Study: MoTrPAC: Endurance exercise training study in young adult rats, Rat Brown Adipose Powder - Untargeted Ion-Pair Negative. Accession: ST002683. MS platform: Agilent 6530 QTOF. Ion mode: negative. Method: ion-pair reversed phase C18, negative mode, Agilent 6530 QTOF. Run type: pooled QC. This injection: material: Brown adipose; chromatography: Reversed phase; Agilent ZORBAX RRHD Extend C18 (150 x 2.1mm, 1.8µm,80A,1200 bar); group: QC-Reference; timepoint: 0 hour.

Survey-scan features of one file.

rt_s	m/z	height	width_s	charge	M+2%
9	450.921	3.5e3	51	-	-
13	694.903	2.0e3	7	-	-
14	362.291	3.0e3	7	-	-
14	578.935	2.1e3	7	-	-
15	536.922	2.6e3	13	-	-
16	468.884	2.4e3	7	-	-
18	650.922	2.1e3	20	-	-
21	119.036	4.3e3	6	-	-
22	572.940	2.2e3	13	-	-
23	368.921	3.1e3	13	-	-
23	468.889	2.1e3	10	-	-
26	640.950	2.4e3	27	-	-
26	212.919	2.1e3	33	-	-
27	552.888	3.0e3	29	-	-
27	612.905	2.4e3	38	-	-
27	734.908	2.0e3	42	-	-
28	536.918	3.1e3	34	-	-
28	376.925	2.4e3	43	-	-
30	634.885	3.0e3	28	-	-
30	554.886	2.2e3	10	-	-
30	652.897	2.1e3	7	-	-
30	694.905	2.1e3	30	-	-
31	396.978	2.7e3	20	-	-
31	716.933	2.2e3	14	-	-
31	596.945	1.9e3	12	-	-
32	558.960	3.9e3	48	-	-
33	594.933	2.3e3	51	-	-
33	458.926	2.0e3	32	-	-
34	656.943	2.1e3	11	-	-
34	402.969	2.0e3	40	-	-
39	596.951	2.2e3	22	-	-
39	636.886	1.9e3	10	-	-
41	368.919	3.7e3	21	-	-
41	202.987	2.1e3	27	-	-
41	578.927	2.0e3	34	-	-
45	484.972	2.4e3	43	-	-
45	438.967	2.3e3	8	-	-
45	530.907	2.2e3	33	-	-
45	632.953	1.9e3	47	-	-
45	117.929	1.9e3	8	-	-
46	412.934	2.4e3	17	-	-
47	517.956	2.0e3	28	-	-
48	192.960	1.9e3	17	-	-
50	656.946	2.5e3	10	-	-
50	604.971	2.1e3	24	-	-
50	524.974	1.9e3	12	-	-
50	612.896	1.9e3	11	-	-
51	634.934	2.0e3	20	-	-
52	638.968	3.3e3	22	-	-
53	492.946	3.5e3	17	-	-
53	552.892	3.0e3	11	-	-
53	442.967	2.1e3	16	-	-
55	674.943	2.9e3	50	-	-
55	716.921	2.1e3	21	-	-
56	614.916	2.3e3	24	-	-
56	520.959	1.9e3	18	-	-
58	216.854	3.4e3	13	-	-
58	368.153	2.3e3	21	-	-
61	972.975	7.5e3	4	-	-
61	695.021	6.4e3	3	-	-
61	1094.962	6.3e3	4	-	-
61	449.023	5.5e3	4	-	-
61	1152.962	5.2e3	4	-	-
61	792.998	4.9e3	4	-	-
61	1096.982	4.9e3	4	-	-
61	988.959	4.7e3	4	-	-
61	542.953	4.2e3	9	-	-
61	918.964	3.2e3	11	-	-
61	804.933	3.1e3	7	-	-
62	1134.981	8.0e3	10	-	-
62	552.979	7.3e3	7	-	-
62	1136.972	6.5e3	4	-	-
62	1133.512	5.1e3	7	-	-
62	1170.989	5.0e3	7	-	-
62	904.957	4.6e3	11	-	-
62	1183.497	4.6e3	9	-	-
62	718.026	4.3e3	7	-	-
62	1109.487	4.0e3	7	-	-
62	822.952	3.0e3	9	-	-
63	1051.011	8.0e3	7	-	-
63	1149.986	7.7e3	9	-	-
63	1100.502	7.4e3	7	-	-
64	1010.512	4.8e3	6	-	-
64	740.948	2.6e3	10	-	-
65	1040.900	5.4e3	5	-	-
65	1042.466	4.4e3	5	-	-
65	1001.467	3.6e3	5	-	-
65	903.491	3.1e3	5	-	-
66	936.000	8.0e3	7	2	-
66	696.914	7.8e3	6	-	-
66	944.917	7.5e3	6	-	-
66	815.997	7.4e3	9	-	-
66	1131.952	7.3e3	5	-	-
66	1018.500	7.2e3	6	-	-
66	1000.961	7.2e3	6	-	-
66	1083.462	7.2e3	6	2	-
66	1034.474	7.2e3	6	1	-
66	1182.502	6.9e3	7	-	-
66	1165.463	6.6e3	6	-	-
66	969.010	6.4e3	9	-	-
66	862.920	6.2e3	6	-	-
66	902.984	6.2e3	7	-	-
66	735.076	6.1e3	6	-	-
66	1124.463	6.0e3	6	-	-
66	944.485	5.7e3	6	-	-
66	719.103	4.9e3	8	-	-
66	637.102	4.6e3	8	-	-
66	952.480	4.4e3	5	-	-
66	959.961	4.4e3	5	-	-
66	571.077	4.1e3	5	-	-
66	1084.022	4.0e3	7	-	-
66	780.914	4.0e3	6	-	-
66	1068.488	3.9e3	8	-	-
66	915.050	3.2e3	6	-	-
66	1098.947	2.9e3	8	-	-
66	1109.987	2.7e3	6	-	-
67	1062.020	6.2e3	8	-	-
67	1131.970	5.9e3	10	-	-
68	307.020	6.5e3	9	-	-
68	156.988	6.2e3	8	-	-
68	555.101	4.3e3	8	-	-
68	143.019	4.1e3	11	-	-
69	791.014	6.6e3	7	-	-
69	1035.979	6.3e3	6	-	-
69	595.033	5.9e3	7	-	-
69	579.061	5.3e3	7	-	-
69	968.952	5.0e3	7	-	-
70	724.988	8.2e3	7	-	-
70	1132.942	7.6e3	9	-	-
70	890.984	7.5e3	4	-	-
70	497.057	7.4e3	5	-	-
70	922.026	7.2e3	4	-	-
70	1050.941	6.8e3	10	1	-
70	886.943	6.2e3	5	-	-
70	236.063	5.9e3	5	-	-
70	996.995	5.9e3	6	-	-
70	953.974	5.4e3	6	-	-
70	609.992	5.0e3	4	-	-
70	822.965	4.7e3	6	-	-
70	740.962	3.7e3	7	-	-
70	321.115	3.2e3	6	-	-
71	482.980	8.0e3	4	-	-
71	373.009	7.9e3	7	-	-
71	455.012	7.4e3	6	-	-
71	560.986	7.4e3	5	-	-
71	415.056	6.5e3	7	-	-
71	154.062	5.8e3	6	-	-
71	236.971	5.1e3	4	-	-
71	169.047	4.6e3	5	-	-
71	1037.939	3.4e3	4	-	-
73	74.025	4.5e3	5	-	-
73	227.066	4.4e3	3	-	-
73	268.104	3.7e3	6	-	-
74	313.113	4.3e3	3	-	-
74	542.215	2.3e3	3	-	-
75	361.138	7.7e3	4	-	-
75	292.059	7.3e3	4	-	-
75	653.121	5.2e3	4	-	-
75	528.108	5.0e3	4	-	-
75	471.151	4.5e3	4	-	-
75	345.144	3.5e3	8	-	-
75	573.220	3.2e3	5	-	-
75	365.115	2.5e3	6	-	-
75	407.183	2.3e3	5	-	-
76	1133.195	5.8e3	3	1	-
76	721.181	4.3e3	4	-	-
76	646.047	4.2e3	3	-	-
76	778.138	4.0e3	4	1	-
76	508.125	3.5e3	5	-	-
76	339.064	3.3e3	6	-	-
76	846.195	3.2e3	3	-	-
76	903.150	2.9e3	4	-	-
76	660.158	2.7e3	6	-	-
76	1153.178	2.2e3	3	-	-
77	150.079	7.2e3	7	-	-
77	521.033	6.8e3	5	1	-
77	616.130	6.6e3	5	1	-
77	374.037	5.9e3	5	-	-
77	108.013	5.0e3	6	-	-
77	741.145	4.7e3	4	-	-
77	714.107	4.2e3	4	-	-
77	771.062	4.0e3	5	-	-
77	866.160	3.7e3	4	-	-
77	375.154	2.8e3	6	-	-
77	122.065	2.7e3	5	-	-
77	873.232	2.2e3	4	-	-
77	128.036	2.0e3	7	-	-
78	887.221	6.7e3	4	-	-
78	762.209	6.7e3	4	-	-
78	127.052	6.1e3	7	-	-
78	432.130	5.9e3	4	1	-
78	113.026	4.8e3	7	-	-
78	101.025	4.3e3	7	-	-
78	161.047	4.3e3	12	-	-
78	71.015	3.9e3	6	-	-
78	288.075	3.1e3	5	-	-
78	1137.250	2.9e3	4	-	-
78	81.956	2.9e3	5	-	-
78	115.921	2.6e3	6	-	-
78	411.984	2.5e3	6	-	-
